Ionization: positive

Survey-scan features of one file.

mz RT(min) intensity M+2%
102.014 0.04 3.3e1 -
102.011 0.10 3.8e1 -
186.954 0.15 4.2e1 -
158.001 0.19 6.6e1 -
157.999 0.24 6.4e1 -
142.960 0.30 3.5e1 -
182.968 0.36 3.6e1 -
186.958 0.40 3.3e1 -
145.931 0.42 3.5e1 -
145.928 0.56 4.5e1 -
112.111 0.66 4.2e1 -
146.163 0.69 1.5e2 -
129.139 0.70 3.4e1 -
198.938 0.71 1.6e2 -
114.987 0.71 1.1e2 -
263.929 0.71 1.1e2 -
265.927 0.71 9.7e1 -
123.041 0.71 5.5e1 -
184.959 0.71 5.1e1 -
183.960 0.71 4.9e1 -
182.960 0.72 1.3e2 -
100.024 0.72 5.8e1 -
105.963 0.72 5.6e1 -
201.972 0.72 5.4e1 -
426.883 0.72 5.0e1 -
153.949 0.72 5.0e1 -
132.997 0.72 4.9e1 -
238.887 0.72 4.9e1 -
105.001 0.72 3.9e1 -
149.953 0.73 1.2e2 -
125.985 0.73 1.0e2 -
151.035 0.73 9.7e1 -
222.902 0.73 8.8e1 64
153.946 0.73 5.5e1 -
128.018 0.74 1.3e2 -
151.949 0.74 7.3e1 -
107.959 0.74 3.7e1 -
116.068 0.74 1.6e2 -
209.007 0.77 1.7e2 -
376.926 0.77 1.5e2 -
526.748 0.77 1.2e2 -
1053.451 0.78 1.6e2 -
462.758 0.78 1.2e2 -
798.601 0.78 1.0e2 -
1175.413 0.78 7.2e1 -
882.558 0.79 1.5e2 -
1098.413 0.79 1.2e2 -
1011.471 0.79 1.1e2 -
1178.403 0.79 1.1e2 -
1133.449 0.79 9.1e1 -
1176.403 0.79 1.2e2 -
1120.448 0.80 7.9e1 -
207.890 0.80 7.6e1 -
1087.453 0.80 6.6e1 -
196.046 0.82 1.4e2 -
158.091 0.83 8.5e1 -
184.073 0.84 1.4e2 -
131.053 0.85 7.3e1 -
104.400 0.85 6.4e1 -
105.111 0.85 1.2e2 -
120.065 0.85 5.1e1 -
102.053 0.86 1.3e2 -
174.891 0.86 1.2e2 -
149.064 0.86 5.2e1 -
159.074 0.88 1.4e2 -
605.003 0.90 6.6e1 -
405.001 0.90 4.2e1 -
516.998 0.91 1.6e2 -
191.098 0.91 5.9e1 -
180.069 0.91 4.3e1 -
117.073 0.92 1.4e2 -
203.150 0.92 1.1e2 -
276.115 0.92 5.1e1 -
145.049 0.93 1.7e2 -
586.202 0.93 1.5e2 -
1066.298 0.93 1.3e2 -
365.097 0.93 1.3e2 -
739.148 0.93 1.2e2 -
427.091 0.93 1.2e2 -
476.157 0.93 1.0e2 -
885.242 0.93 1.0e2 -
475.169 0.93 8.4e1 -
832.284 0.93 8.1e1 -
115.036 0.93 6.9e1 -
1147.233 0.93 6.5e1 -
157.012 0.93 6.3e1 -
176.109 0.93 5.9e1 -
1184.182 0.93 5.7e1 -
462.176 0.93 5.6e1 -
271.077 0.93 4.9e1 -
109.026 0.93 3.8e1 -
149.060 0.93 3.6e1 -
177.038 0.94 1.4e2 -
163.060 0.94 1.4e2 -
141.017 0.94 1.4e2 -
124.038 0.94 1.3e2 -
491.166 0.94 1.2e2 -
238.033 0.94 1.1e2 -
360.144 0.94 1.1e2 -
837.121 0.94 9.5e1 -
